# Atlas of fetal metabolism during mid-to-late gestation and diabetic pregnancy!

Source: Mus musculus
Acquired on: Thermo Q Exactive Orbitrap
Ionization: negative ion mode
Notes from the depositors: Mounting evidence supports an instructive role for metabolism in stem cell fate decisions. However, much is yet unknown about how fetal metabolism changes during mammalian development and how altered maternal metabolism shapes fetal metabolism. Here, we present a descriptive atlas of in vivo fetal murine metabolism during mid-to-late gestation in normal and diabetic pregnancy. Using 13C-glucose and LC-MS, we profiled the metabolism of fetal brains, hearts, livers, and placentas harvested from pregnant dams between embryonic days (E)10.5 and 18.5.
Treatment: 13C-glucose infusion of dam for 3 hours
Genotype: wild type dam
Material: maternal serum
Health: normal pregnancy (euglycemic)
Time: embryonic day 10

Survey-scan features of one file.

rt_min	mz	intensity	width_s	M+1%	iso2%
3.48	86.9983	1.6e4	23	-	-
3.48	166.0646	1.5e4	39	-	-
3.48	186.9641	1.5e4	26	-	-
3.53	90.0172	2.1e5	36	-	-
3.53	385.9660	1.5e5	19	14	-
3.53	182.9544	1.3e5	179	-	-
3.53	182.8985	1.1e5	26	-	-
3.53	227.1276	1.1e5	83	-	-
3.53	431.1107	7.7e4	19	44	-
3.53	211.9210	7.5e4	13	-	-
3.53	132.0109	7.2e4	42	-	-
3.53	273.9757	5.3e4	23	-	-
3.53	184.9514	4.3e4	64	-	-
3.53	182.9781	3.7e4	77	-	-
3.53	425.0104	3.5e4	13	-	-
3.53	132.0435	3.5e4	26	-	-
3.53	439.0395	3.1e4	16	-	-
3.53	434.0380	3.1e4	16	-	-
3.53	507.9490	3.0e4	19	-	-
3.53	462.9659	2.2e4	16	-	-
3.53	195.0319	2.1e4	26	-	-
3.53	249.9571	2.0e4	23	-	-
3.53	85.0028	2.0e4	80	-	-
3.53	226.9528	1.8e4	77	-	-
3.53	111.0069	1.8e4	58	-	-
3.53	132.9655	1.6e4	42	-	-
3.59	171.0760	8.7e4	52	-	-
3.59	182.9456	4.9e4	36	-	-
3.59	177.0391	4.8e4	45	-	-
3.59	240.0840	3.0e4	49	-	-
3.59	204.0948	2.4e4	45	-	-
3.59	210.0791	1.7e4	55	-	-
3.59	456.0201	1.7e4	13	-	-
3.64	212.0329	5.7e4	26	-	-
3.64	402.0117	4.9e4	20	-	-
3.64	182.9810	4.6e4	39	-	-
3.64	106.0394	3.1e4	36	-	-
3.64	443.0656	1.8e4	13	-	-
3.64	402.9795	1.7e4	23	-	-
3.64	248.0789	1.4e4	26	-	-
3.70	221.0289	2.2e5	39	11	-
3.70	71.0123	1.9e5	67	-	-
3.70	129.0177	1.4e5	51	12	-
3.70	198.9529	9.2e4	111	-	-
3.70	253.1070	2.9e4	71	-	-
3.70	392.0671	2.1e4	48	-	-
3.70	243.0111	2.0e4	23	-	-
3.70	200.0016	1.7e4	42	-	-
3.70	143.0109	1.3e4	32	-	-
3.75	117.0177	3.1e5	42	8	-
3.75	164.0008	1.5e5	32	-	-
3.75	189.0026	1.1e5	36	-	-
3.75	258.9200	7.5e4	113	-	-
3.75	130.0647	3.6e4	29	-	-
3.75	161.0074	3.4e4	45	-	-
3.75	356.0278	3.4e4	16	-	-
3.75	120.9948	3.1e4	36	-	-
3.75	330.0849	2.9e4	13	-	-
3.75	112.9700	2.9e4	26	-	-
3.75	197.9564	2.3e4	93	-	-
3.75	243.0797	2.0e4	26	-	-
3.75	260.1282	1.9e4	45	-	-
3.75	411.0399	1.6e4	16	-	-
3.75	100.0388	1.5e4	42	-	-
3.81	174.0545	2.7e5	32	21	-
3.81	185.0120	1.1e5	45	25	-
3.81	371.0326	9.4e4	51	22	-
3.81	339.9816	8.6e4	32	-	-
3.81	122.0231	4.1e4	45	-	-
3.81	394.9937	4.0e4	45	-	-
3.81	284.9397	3.8e4	23	-	-
3.81	256.1545	3.7e4	16	-	-
3.81	377.1408	3.1e4	108	-	-
3.81	248.1129	3.0e4	39	-	-
3.81	394.0906	2.6e4	29	-	-
3.81	440.1390	2.3e4	20	-	-
3.81	138.9859	2.1e4	61	-	-
3.81	243.0862	2.0e4	26	-	-
3.81	479.1219	2.0e4	52	-	-
3.81	180.0652	1.7e4	58	-	-
3.81	158.0443	1.6e4	22	-	-
3.81	138.9399	1.3e4	29	-	-
3.86	103.0347	4.4e5	32	-	-
3.86	103.0474	1.9e5	22	-	-
3.86	103.0457	1.2e5	13	-	-
3.86	103.0310	1.2e5	44	-	-
3.86	184.9665	8.4e4	45	-	-
3.86	276.9305	6.5e4	103	-	-
3.86	148.0058	4.0e4	39	-	-
3.86	88.0389	3.7e4	93	-	-
3.86	281.0977	3.4e4	33	-	-
3.86	202.0708	3.1e4	36	-	-
3.86	184.9682	3.1e4	29	-	-
3.86	327.1266	2.9e4	48	-	-
3.86	354.9909	2.5e4	26	-	-
3.86	146.0525	2.0e4	29	-	-
3.86	417.9587	1.8e4	19	-	-
3.86	410.0401	1.5e4	23	-	-
3.91	182.9347	1.7e5	96	-	-
3.91	100.0025	1.1e5	32	-	-
3.91	72.9916	7.2e4	32	-	-
3.91	190.0704	5.4e4	45	-	-
3.91	298.9122	4.7e4	115	-	-
3.91	190.0165	4.5e4	32	-	-
3.91	180.0322	3.9e4	51	-	-
3.91	470.0068	2.7e4	68	-	-
3.91	385.1270	2.6e4	19	-	-
3.91	187.9984	2.5e4	26	-	-
3.91	94.9688	2.4e4	80	-	-
3.91	257.9236	2.2e4	71	-	-
3.91	208.9743	2.2e4	32	-	-
3.91	275.9341	2.0e4	49	-	-
3.91	137.9850	1.4e4	58	-	-
3.96	215.0718	2.5e5	22	-	-
3.96	147.0646	1.1e5	45	-	-
3.96	214.0754	7.0e4	19	-	-
3.96	355.0142	6.8e4	32	-	-
3.96	336.8971	4.9e4	103	-	-
3.96	120.0109	3.7e4	32	-	-
3.96	164.0564	2.9e4	26	-	-
3.96	268.1261	2.0e4	39	-	-
3.96	169.0603	1.9e4	32	-	-
3.96	189.0654	1.7e4	16	-	-
4.02	298.1048	4.3e5	51	11	-
4.02	183.0412	2.0e5	48	-	-
4.02	225.1119	1.8e5	58	20	-
4.02	182.9881	1.4e5	52	-	-
4.02	239.0910	9.4e4	58	-	-
4.02	199.0370	9.1e4	41	-	-
4.02	326.1231	8.9e4	48	-	-
4.02	215.1275	6.4e4	51	-	-
4.02	163.0384	4.8e4	38	-	-
4.02	210.0429	4.7e4	38	-	-
4.02	456.0697	4.1e4	16	-	-
4.02	235.0713	4.0e4	22	-	-
4.02	355.0437	3.4e4	16	-	-
4.02	392.1367	2.9e4	29	-	-
4.02	198.0338	2.7e4	41	-	-
4.02	198.0228	2.6e4	22	-	-
4.02	166.0392	2.5e4	29	-	-
4.02	271.0576	2.4e4	45	-	-
4.02	289.1394	2.2e4	32	-	-
4.02	105.9343	2.1e4	33	-	-
4.02	137.0259	1.9e4	71	-	-
4.07	103.0419	4.7e5	32	-	-
4.07	103.0337	1.5e5	29	-	-
4.07	338.0355	1.5e5	35	-	-
4.07	182.8964	1.4e5	54	-	-
4.07	408.1394	9.0e4	32	-	-
4.07	184.8928	5.0e4	129	-	-
4.07	411.0880	4.8e4	41	-	-
4.07	256.9182	4.0e4	13	-	-
4.07	203.0311	3.5e4	29	-	-
4.07	351.1310	3.2e4	22	-	-
4.07	296.0987	3.0e4	29	-	-
4.07	165.9961	2.7e4	109	-	-
4.07	248.0529	2.6e4	25	-	-
4.07	165.0676	1.8e4	13	-	-
4.12	103.0238	1.9e5	29	-	-
4.12	82.9525	1.7e5	25	-	-
4.12	327.0221	1.0e5	22	-	-
4.12	410.0856	9.1e4	25	-	-
4.12	84.9497	5.6e4	22	-	-
4.12	203.0698	5.4e4	29	-	-
4.12	103.0549	3.8e4	29	-	-
4.12	179.0100	3.7e4	38	-	-
4.12	177.0753	3.7e4	55	-	-
4.12	465.0976	3.7e4	13	-	-
4.12	410.1551	3.6e4	25	-	-
4.12	329.0194	2.8e4	16	-	-
4.12	375.1579	2.6e4	28	-	-
4.12	216.0288	2.4e4	22	-	-
4.12	295.1487	2.3e4	32	-	-
4.12	472.0693	2.2e4	26	-	-
4.12	181.1219	2.2e4	51	-	-
4.12	412.1015	2.2e4	22	-	-
4.12	272.0178	2.1e4	29	-	-
4.18	200.0598	3.8e5	25	14	71
4.18	89.0110	3.3e5	13	-	-
4.18	239.0388	9.8e4	35	-	-
4.18	147.0434	8.7e4	28	-	-
4.18	122.9659	6.1e4	137	-	-
4.18	233.1535	5.6e4	280	-	-
4.18	317.0159	4.9e4	25	-	-
4.18	425.1186	4.4e4	25	-	-
4.18	279.0669	4.1e4	22	-	-
4.18	334.0254	3.0e4	32	-	-
4.18	261.0207	3.0e4	13	-	-
4.18	164.0488	2.7e4	16	-	-
4.18	220.1456	2.7e4	241	-	-
4.18	179.0577	2.6e4	32	-	-
4.18	353.1136	2.1e4	22	-	-
4.23	103.0281	4.8e5	22	-	-
4.23	103.0656	4.2e5	32	-	-
4.23	103.0511	3.9e5	19	-	-
4.23	245.0767	3.4e5	35	-	-
4.23	292.1391	2.1e5	41	32	19
4.23	187.0474	1.6e5	29	-	-
4.23	103.0436	1.4e5	38	-	-
4.23	182.9377	1.2e5	29	-	-
